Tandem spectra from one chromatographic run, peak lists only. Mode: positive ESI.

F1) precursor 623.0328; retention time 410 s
287.9413:6 289.9439:7 290.9236:7 291.9395:7 329.9606:6 331.9483:9 351.9563:8 393.9685:28 395.9696:6 411.9816:6 413.9700:13 415.9726:11 455.9888:25 457.9868:8 475.9934:24 477.9889:35 478.9928:7 540.0084:100 541.0146:14 558.0150:36 559.0142:6 623.0298:76

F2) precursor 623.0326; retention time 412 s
247.9328:4 289.9443:7 290.9279:5 331.9500:13 333.9429:5 351.9608:12 352.9418:4 353.9519:6 373.9595:4 393.9667:16 413.9786:14 415.9690:13 455.9892:26 457.9751:5 475.9918:19 477.9855:36 479.0006:5 540.0041:90 541.0110:10 558.0175:35 559.0164:4 623.0324:100

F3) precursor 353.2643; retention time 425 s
96.0814:7 107.0820:7 161.0166:6 161.1027:5 184.0741:100 185.0766:6 186.0810:6 208.2065:44 209.1869:5 222.2082:6 264.2668:11

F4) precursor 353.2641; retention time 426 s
133.0693:13 184.0731:100 185.0524:7 185.0781:8 208.2087:32 209.1929:8 236.2226:6 262.2235:6 264.2664:19

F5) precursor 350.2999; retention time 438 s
98.9811:7 125.0002:11 138.0904:5 184.0751:100 185.0817:7 189.0732:5 208.2070:37 209.2013:16 264.2669:12

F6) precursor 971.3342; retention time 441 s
111.1191:5 277.1696:4 350.2112:11 350.2976:100 351.3081:24 446.1690:4 644.0177:9 725.5523:7 776.5901:5 835.6824:6

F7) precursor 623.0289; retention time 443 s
204.9735:5 247.9218:5 269.9323:5 289.9481:5 290.9244:5 309.9558:4 331.9542:11 333.9532:5 351.9443:6 353.9566:6 393.9717:21 413.9703:15 415.9729:16 455.9865:19 457.9832:6 475.9997:22 477.9872:36 478.9904:8 540.0048:100 541.0061:9 558.0208:27 623.0293:79

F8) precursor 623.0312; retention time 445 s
125.9923:5 247.9360:6 287.9497:7 289.9427:6 290.9262:6 309.9597:5 331.9486:12 339.2789:5 351.9618:9 393.9673:19 413.9751:17 415.9698:21 416.9573:6 455.9877:21 457.9808:14 475.9933:19 477.9907:36 494.0064:6 540.0056:100 541.0106:10 558.0184:31 623.0322:95

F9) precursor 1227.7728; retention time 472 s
186.0758:16 204.0867:89 205.0822:11 226.9485:7 264.2675:40 265.2535:10 366.1265:19 502.4966:19 520.4161:8 520.4998:100 521.5088:38 522.5104:6 538.5218:7 682.5311:7 682.6017:5 683.5467:7 690.2585:6 700.5408:5 844.5952:6 845.6002:9 1006.6359:7 1006.6721:12

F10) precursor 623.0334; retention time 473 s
289.9417:13 290.9268:9 311.9433:6 329.9559:9 331.9532:10 351.9536:11 353.9529:7 391.9768:10 393.9685:26 413.9750:21 415.9730:23 455.9850:21 457.9749:8 475.9958:24 477.9869:39 478.9929:7 539.9074:6 540.0052:96 541.0080:16 558.0215:39 559.0230:7 623.0328:100

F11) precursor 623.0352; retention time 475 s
274.9283:6 289.9482:12 290.9306:7 291.9369:5 329.9631:5 331.9453:15 349.9686:5 351.9625:9 393.9716:27 413.9747:15 415.9718:17 455.9856:19 457.9747:7 475.9938:26 477.9894:36 478.9791:9 539.9075:7 540.0032:89 541.0087:13 558.0114:33 602.0213:5 623.0319:100

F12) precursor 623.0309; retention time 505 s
207.9865:5 289.9493:6 290.9239:6 311.9461:7 331.9621:10 333.9451:6 351.9630:13 371.9592:6 373.9595:6 393.9651:37 413.9729:16 415.9655:16 455.9836:17 457.9894:8 475.9932:24 477.9839:30 494.0014:6 540.0049:100 541.0142:9 558.0212:33 559.0118:11 623.0355:94

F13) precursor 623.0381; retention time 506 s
125.9976:9 168.0076:6 245.9433:6 287.9475:8 289.9433:10 329.9628:7 331.9564:15 351.9498:10 393.9716:25 395.9725:7 413.9781:18 415.9726:11 455.9881:17 457.9792:7 475.9900:21 477.9867:32 478.9638:6 540.0087:100 541.0131:6 558.0166:29 559.0186:6 623.0313:71

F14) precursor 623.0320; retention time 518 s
226.9493:10 245.9408:7 274.9324:8 284.8201:8 289.9328:9 311.9532:9 331.9406:13 351.9599:8 393.9698:26 413.9809:13 415.9547:11 415.9770:11 455.9845:19 475.9942:23 477.9967:38 478.9876:12 539.9095:8 540.0076:86 540.9930:9 541.0233:10 558.0197:38 623.0314:100

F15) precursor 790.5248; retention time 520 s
105.0757:4 135.0049:6 141.0739:4 146.9866:4 181.9868:4 184.0752:100 185.0490:4 200.9525:10 216.9260:7 226.8848:4 226.9582:13 310.9113:4 314.9678:4 625.4399:4 627.5097:4 649.5148:4 650.5137:4 722.5189:10 732.4507:4 747.4839:4 787.5048:5 788.6346:6

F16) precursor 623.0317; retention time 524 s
158.9681:8 204.9775:7 216.9221:7 226.9498:11 269.9329:9 274.9293:8 287.9424:10 331.9561:18 351.9578:16 353.9495:7 393.9709:23 413.9762:17 415.9364:8 415.9679:13 455.9838:17 457.9858:9 475.9990:26 477.9869:39 540.0092:100 541.0120:14 558.0136:45 623.0366:74

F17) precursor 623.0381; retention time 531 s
216.9168:16 226.9514:14 284.8084:11 289.9528:9 311.9560:10 331.9523:19 351.9661:14 371.9636:8 393.9653:19 395.9591:9 413.9721:11 415.9617:14 455.9935:20 475.9964:21 477.9835:46 478.9795:16 539.9235:9 540.0010:100 541.0120:12 558.0026:29 559.0189:8 623.0303:79

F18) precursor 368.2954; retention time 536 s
125.1024:4 135.1214:6 147.1159:4 161.1200:4 168.0847:6 172.0816:6 172.9816:4 184.8926:25 185.0818:4 186.0969:4 256.1436:4 368.2914:100

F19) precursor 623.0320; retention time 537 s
158.9689:9 216.9219:26 226.9550:27 284.8179:7 289.9373:10 290.9345:9 311.2968:8 331.9492:16 351.9489:8 353.9397:12 393.9662:17 413.9212:9 413.9753:12 415.9763:29 455.9816:24 475.9902:33 477.9436:14 477.9933:41 540.0043:100 541.0029:19 558.0127:23 623.0333:90

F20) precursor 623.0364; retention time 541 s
158.9619:18 200.9516:13 216.9264:26 226.9524:32 247.9404:11 289.9454:15 291.9355:11 331.9547:18 340.3490:18 391.9781:12 393.8734:11 393.9679:40 413.9217:17 413.9811:29 455.9841:41 475.9899:36 477.9809:36 539.9177:15 540.0012:100 541.0109:23 558.0142:45 623.0334:95

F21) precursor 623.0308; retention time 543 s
158.9652:16 182.9658:12 200.9458:13 216.9116:11 226.9531:40 287.9489:10 291.9308:11 291.9478:10 340.3574:17 351.9559:15 393.9721:49 395.9561:11 413.9718:26 415.9328:12 415.9877:12 455.9876:32 475.9948:34 477.9891:42 539.9923:96 541.0051:16 558.0118:47 623.0290:100

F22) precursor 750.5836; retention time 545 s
158.9626:4 184.0722:2 185.8830:1 200.9560:3 203.0501:1 216.9211:6 218.9162:2 218.9685:1 226.9511:6 280.8400:1 352.7888:2 407.9162:2 546.4769:2 558.4716:1 747.5105:1 750.5832:100

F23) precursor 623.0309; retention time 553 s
142.9366:7 164.9236:19 226.9286:7 287.9529:8 289.9610:12 290.9170:8 331.9332:13 331.9507:14 333.9447:8 351.9546:19 393.9728:23 413.9768:30 415.9650:14 455.9879:23 456.9926:9 475.9965:23 477.9902:32 539.9109:12 540.0003:100 540.9908:16 558.0144:34 623.0381:91

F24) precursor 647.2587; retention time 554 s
107.9719:4 142.9382:21 143.0908:4 144.9312:6 164.9236:100 166.9209:14 203.1757:4 232.9106:42 234.9053:6 379.2317:4 511.2590:6 578.4957:5

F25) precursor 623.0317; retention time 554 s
158.9664:10 164.9178:30 167.9929:8 226.9458:8 287.9521:9 311.9511:9 331.9507:13 351.9683:14 352.9424:10 353.9485:8 393.9615:19 394.9747:13 413.9766:22 415.9760:14 455.9631:19 475.9968:31 477.9837:26 477.9979:27 540.0093:100 541.0137:12 558.0166:24 623.0292:75

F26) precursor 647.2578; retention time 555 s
142.9408:29 158.9641:5 164.9198:100 166.9200:6 184.8951:5 232.9072:35 252.8735:4 316.2268:4 578.4863:4 578.5147:8 645.4911:4 645.5415:4

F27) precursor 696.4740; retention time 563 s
105.0677:3 158.9655:12 200.9395:4 216.8953:4 216.9231:6 218.9050:5 226.9475:22 232.9185:4 256.9202:4 413.2626:4 428.1046:3 560.3099:4 560.3979:6 560.5011:100 560.6479:3 561.4991:35 562.4786:5 562.5150:10 569.3638:7 693.5113:5 694.5012:4

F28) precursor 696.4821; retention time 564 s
135.1143:5 158.9639:5 190.9166:5 200.9308:9 200.9518:11 216.9196:23 218.9152:7 226.9521:25 236.9162:5 285.8101:5 352.9073:5 560.4977:100 561.4988:31 562.4964:5

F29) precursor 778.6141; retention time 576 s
158.9694:6 184.0767:8 200.9561:25 216.9243:11 226.9477:15 232.9152:4 242.9337:4 264.2747:3 268.1385:3 268.9356:6 270.9731:5 294.9444:5 298.0262:5 300.9131:5 300.9987:3 312.0400:6 336.9192:3 343.8564:3 357.1697:4 370.8743:3 437.8780:4 778.6188:100

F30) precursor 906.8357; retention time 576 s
140.9751:5 158.9474:7 158.9678:12 184.8895:5 204.0660:5 216.8994:8 216.9264:5 226.9516:100 227.9539:11 294.9362:10 362.9280:32 404.9020:8 430.9147:29 431.9205:5 432.8699:7 433.9608:5 446.8840:5 462.8689:5 498.8945:12 605.5766:5 778.5977:16 779.6392:10

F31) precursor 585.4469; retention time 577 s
158.9684:18 190.0871:5 216.9281:17 223.0972:5 226.9495:26 242.8514:10 243.0791:6 244.9826:13 252.8643:10 265.2439:7 529.3853:11 585.4503:100

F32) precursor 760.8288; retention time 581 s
135.0051:7 158.9664:19 200.9554:16 216.9231:60 217.9271:7 218.8792:5 218.9190:18 226.8960:6 226.9519:100 228.9561:8 264.2506:6 280.2864:5 294.9279:6 336.8018:5 352.8972:11 354.9078:5 362.9246:9 420.8891:8 469.3427:5 624.7960:5 628.9644:5 758.6290:5

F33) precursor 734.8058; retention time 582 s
120.9912:10 135.0054:25 158.9641:46 163.0289:6 190.9244:6 200.9525:29 216.9204:15 226.8948:9 226.9515:100 256.9538:5 268.9786:6 269.9674:5 270.9708:11 294.9236:6 328.9020:7 336.9221:8 353.9315:5 396.8939:5 396.9341:8 691.5017:5 731.5945:5

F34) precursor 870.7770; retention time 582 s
135.0053:9 158.9650:14 200.9555:19 216.9202:18 226.9497:100 227.9549:7 243.9419:6 294.9280:15 324.8983:8 328.9324:6 336.9214:7 352.8978:6 362.9288:15 379.3396:6 380.9899:6 394.8932:5 404.9069:8 430.9077:13 532.9380:5 596.8378:7 614.7988:5 867.6799:7

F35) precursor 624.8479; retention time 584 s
151.9515:4 158.9638:21 200.9534:8 216.9253:26 218.9148:4 226.9149:7 226.9531:49 227.9512:3 227.9955:4 289.8997:4 290.9304:5 331.9497:4 352.8992:3 354.9443:3 393.9699:4 475.9805:4 477.9614:3 477.9887:6 540.0060:14 558.0192:9 622.0292:100 623.0248:16

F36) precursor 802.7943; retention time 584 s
122.1036:5 158.9635:39 200.9305:7 200.9553:27 216.9268:9 218.8759:6 226.9131:12 226.9516:100 258.9131:7 260.9585:6 265.9661:7 270.9716:9 294.9378:7 336.9139:5 342.9120:6 362.8637:5 362.9326:21 391.8534:6 430.8930:6 430.9255:8 464.9139:5 745.4870:6

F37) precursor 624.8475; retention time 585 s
158.9646:22 167.9296:3 186.9651:4 200.9552:6 216.8808:4 216.9233:32 218.9112:4 226.9534:47 227.9569:4 290.9370:5 334.9234:3 336.9371:4 340.3549:3 393.9740:6 415.9594:5 477.9495:6 539.9584:5 540.0083:10 558.0169:7 621.9124:4 622.0290:100 623.0286:19

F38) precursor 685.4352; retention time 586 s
106.9698:4 158.9638:4 200.9346:9 204.0719:3 216.9202:19 218.9243:5 226.9105:4 226.9557:24 260.0398:3 265.9464:4 270.9684:4 276.9548:4 302.9812:4 414.9102:5 525.0425:3 553.4718:4 683.5236:5 685.4424:100

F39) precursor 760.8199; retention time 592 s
135.0042:7 158.9729:10 174.0120:5 200.9555:10 216.9211:49 218.9176:21 226.9541:100 228.1031:5 244.9742:5 269.9738:5 281.9022:5 284.0089:5 285.0424:5 294.9376:5 294.9846:5 336.9269:9 352.8976:14 354.8916:8 420.8858:4 422.8753:5 691.5226:5 702.8088:4

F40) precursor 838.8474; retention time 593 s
158.9664:16 176.1105:4 200.9491:8 216.9258:3 221.1760:3 226.8995:4 226.9515:100 227.9469:3 228.9588:4 270.9633:6 270.9875:5 294.8796:4 294.9404:7 295.9653:3 298.0382:3 362.8643:3 362.9240:16 363.9227:4 430.8943:17 498.8720:3 504.9395:3 588.5375:6

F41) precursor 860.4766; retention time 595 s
158.9644:46 181.1022:4 198.1282:11 200.9565:4 216.9242:12 218.9135:3 226.8925:4 226.9514:100 227.9527:5 243.9294:3 265.1469:3 284.9133:4 294.9480:6 317.8982:4 352.8980:5 392.9073:4 588.4478:3 588.5349:12 589.5469:6 590.5571:6 606.9231:3 792.6371:3

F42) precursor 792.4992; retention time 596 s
124.0959:6 135.0019:10 158.0295:6 158.9642:100 164.0097:11 216.9187:19 218.9232:10 226.9529:85 244.9805:6 301.8680:5 315.1089:7 380.9549:6 381.9696:8 495.2577:7 588.5228:21 589.5377:7

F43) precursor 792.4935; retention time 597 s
120.9688:3 158.9655:31 162.0656:3 200.9516:8 216.9262:14 218.9145:10 226.9531:100 284.9189:4 294.9199:4 294.9396:5 352.9012:7 362.9248:5 421.8970:3 430.9079:4 451.0026:3 456.8402:4 521.9814:3 588.5370:9 589.4295:6 589.5245:4 667.5579:4 753.6428:3

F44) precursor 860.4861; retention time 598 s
158.9682:14 198.1313:8 200.9552:5 216.9292:6 218.9248:4 226.9509:100 260.9517:6 270.9793:10 294.9409:6 352.8970:8 362.9168:7 420.8014:4 420.8772:11 422.8835:4 430.9174:3 472.9008:4 487.1081:3 498.9149:4 556.8599:5 588.5402:9 589.5261:4 796.5837:4

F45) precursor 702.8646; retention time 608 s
134.9985:2 158.9640:20 226.8913:6 226.9529:100 227.9513:2 294.9409:5 362.9224:5 430.9055:3 567.4687:12 568.4675:3 633.5383:2 634.5677:3

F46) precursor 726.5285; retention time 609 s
158.9634:6 200.9572:3 216.9227:11 218.9067:3 226.9046:6 226.9519:12 227.9425:4 336.9311:3 342.8642:4 588.5190:6 590.5457:100 591.3967:6 591.5514:33 592.5461:7 660.5211:3 685.2641:4 685.4268:42 686.3038:4 686.3443:5 686.4413:19 687.4548:9 724.5184:6

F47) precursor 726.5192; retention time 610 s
158.9672:7 197.9734:3 200.9550:6 216.9192:5 218.9206:5 226.9179:5 226.9537:24 250.9114:4 588.5417:4 589.5223:5 589.5620:4 590.3553:3 590.4053:7 590.5480:100 591.4178:4 591.5602:38 592.4979:5 592.5579:6 685.3060:5 685.4117:26 685.4464:38 686.4456:14

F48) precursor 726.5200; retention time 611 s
132.9961:3 135.0077:5 158.9854:4 200.9451:6 216.9240:13 226.9491:15 251.0059:3 354.8958:3 587.3748:5 588.4917:6 588.5320:5 589.5210:4 590.5428:100 591.4316:4 591.5469:25 592.5435:6 685.0804:3 685.3116:8 685.4280:33 686.3217:3 686.4293:17 687.4459:8

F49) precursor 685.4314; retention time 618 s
158.9575:12 159.9682:6 177.0546:6 200.9531:10 216.9246:17 218.9177:18 226.9519:32 280.9870:5 361.2786:5 362.9143:5 451.2513:5 552.2751:6 682.6084:5 685.4333:100

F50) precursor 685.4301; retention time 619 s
134.0182:7 135.0037:10 139.1157:5 140.9832:6 158.9640:11 200.9517:13 216.9248:14 218.9170:7 226.9473:24 280.9922:10 310.9343:6 336.9304:5 359.0313:6 616.5344:6 682.5285:5 685.4360:100

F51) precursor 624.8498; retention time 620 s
135.0010:6 158.9669:27 200.9483:5 216.9204:26 218.9171:7 226.9470:43 244.9780:3 247.9485:3 265.9589:3 270.9782:5 318.9875:3 331.9261:5 354.9346:4 413.9820:7 455.9758:8 475.9955:5 477.9954:5 540.0022:10 558.0143:11 621.8586:4 622.0266:100 623.0331:16

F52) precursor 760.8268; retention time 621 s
135.0048:8 147.9929:4 148.9481:4 158.9629:16 174.9967:4 200.9594:9 216.9241:37 218.9141:11 226.9521:100 228.9649:5 286.0077:4 286.0576:4 294.9344:10 352.8992:19 354.8912:4 362.9046:4 420.7720:4 420.8818:9 424.2729:5 430.8995:4 472.8955:4

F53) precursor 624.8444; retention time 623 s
158.9673:27 175.0283:4 200.9516:6 216.9239:17 218.9263:7 226.9526:47 311.2919:7 331.9545:6 391.9896:4 393.9546:9 455.9754:5 475.9854:5 477.9442:6 478.0004:9 478.9890:6 539.9482:6 540.0106:19 541.0124:4 558.0251:17 621.8275:5 622.0354:100 623.0402:23

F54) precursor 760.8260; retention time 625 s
134.9987:5 158.9659:24 174.9602:5 200.9474:11 216.9213:57 218.9263:13 226.9001:6 226.9532:100 268.9687:6 294.9406:10 327.9803:5 336.9261:5 352.8998:16 353.9062:12 354.8904:10 362.9292:8 420.8835:10 430.8879:5 472.9163:5

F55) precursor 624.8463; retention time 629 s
158.9643:16 200.9558:6 216.9197:22 218.9222:15 226.8912:5 226.9533:32 352.8987:6 393.9899:6 395.9699:5 413.9784:5 414.9833:5 455.9676:7 475.9892:8 477.9672:6 478.0031:7 539.9570:7 540.0042:19 541.0135:5 558.0001:7 621.8693:5 622.0255:100 623.0378:21

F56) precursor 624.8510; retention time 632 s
158.9372:5 158.9653:27 184.8949:5 200.9514:18 216.9230:33 218.9132:10 226.9525:36 331.9610:5 349.9717:8 351.9440:7 354.9318:5 393.9637:4 416.9348:5 455.9822:5 476.0003:6 477.9806:6 539.9172:5 540.0045:19 558.0012:10 621.8947:8 622.0269:100 623.0378:17

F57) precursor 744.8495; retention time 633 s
134.0234:6 135.0042:39 158.9326:8 158.9680:8 162.0479:6 200.9536:100 202.9646:7 226.9523:47 243.9445:5 265.9233:5 270.9843:34 279.1425:5 336.9271:24 362.9439:6 404.9007:15 430.9259:7 617.5759:6 678.4832:6 678.5719:18 678.6140:21 679.5668:8 679.5983:13

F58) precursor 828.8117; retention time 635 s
158.9648:12 200.9562:7 216.9188:21 218.9234:8 226.9538:100 227.9571:6 244.9815:6 270.9676:9 282.9735:5 294.9484:6 309.0279:5 336.9210:6 352.8895:6 354.9023:9 362.9246:13 420.8844:17 422.8796:6 430.9120:6 824.6319:6 825.6006:7 825.6594:7 826.6905:7

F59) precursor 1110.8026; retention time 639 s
158.9672:18 226.9505:100 243.9437:7 294.9418:15 296.9933:7 336.9237:7 362.8531:10 362.9202:29 363.9272:8 430.7756:6 430.8613:9 430.9137:55 498.8395:6 498.9009:36 540.8895:6 566.8765:11 566.9202:8 634.8657:8 634.9023:8 702.8541:7 770.8368:6 770.8678:7

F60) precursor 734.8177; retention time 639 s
135.0110:8 158.9632:26 189.0496:5 190.9308:5 200.9515:8 226.8714:6 226.9530:100 243.9205:5 270.9465:5 270.9790:7 294.9380:11 300.9196:4 336.9318:6 346.9665:4 362.8773:4 362.9281:15 392.8786:6 446.9504:4 460.8720:5 668.5912:6 673.4721:4 678.6121:5

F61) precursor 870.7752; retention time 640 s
95.0886:5 156.9510:5 158.9664:16 200.9513:16 216.9270:10 226.9503:100 227.9545:7 239.0997:5 294.9422:15 353.8829:7 354.8983:6 362.9291:31 394.8764:8 430.9119:18 460.8476:8 464.8750:5 479.3059:5 528.8769:6 530.8694:5 531.7744:5 868.6208:9 868.7032:17

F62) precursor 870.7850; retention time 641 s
135.0068:4 158.9274:3 158.9641:21 176.0667:3 200.9426:4 204.0602:4 226.9048:6 226.9535:100 270.9818:8 294.9067:4 294.9393:9 330.9910:3 335.8468:3 362.9285:14 430.9135:22 460.8826:3 460.9131:5 462.9841:3 464.9109:3 498.9270:4 566.8906:3 868.6852:16

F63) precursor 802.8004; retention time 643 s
135.0025:6 156.9939:4 158.9639:23 200.9537:7 226.9546:100 227.9542:7 260.9379:4 264.2622:5 270.9810:9 294.9286:7 326.9736:4 336.9222:5 354.8883:5 362.9223:11 392.8574:5 392.8961:5 406.9452:7 430.9090:5 447.9062:5 465.1500:5 532.9827:5 799.5137:4

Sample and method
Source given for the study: animalia
Acquired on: maXis
Preparation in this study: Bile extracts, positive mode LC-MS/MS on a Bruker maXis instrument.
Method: positive mode LC-MS/MS, maXis
Material: bile
Title: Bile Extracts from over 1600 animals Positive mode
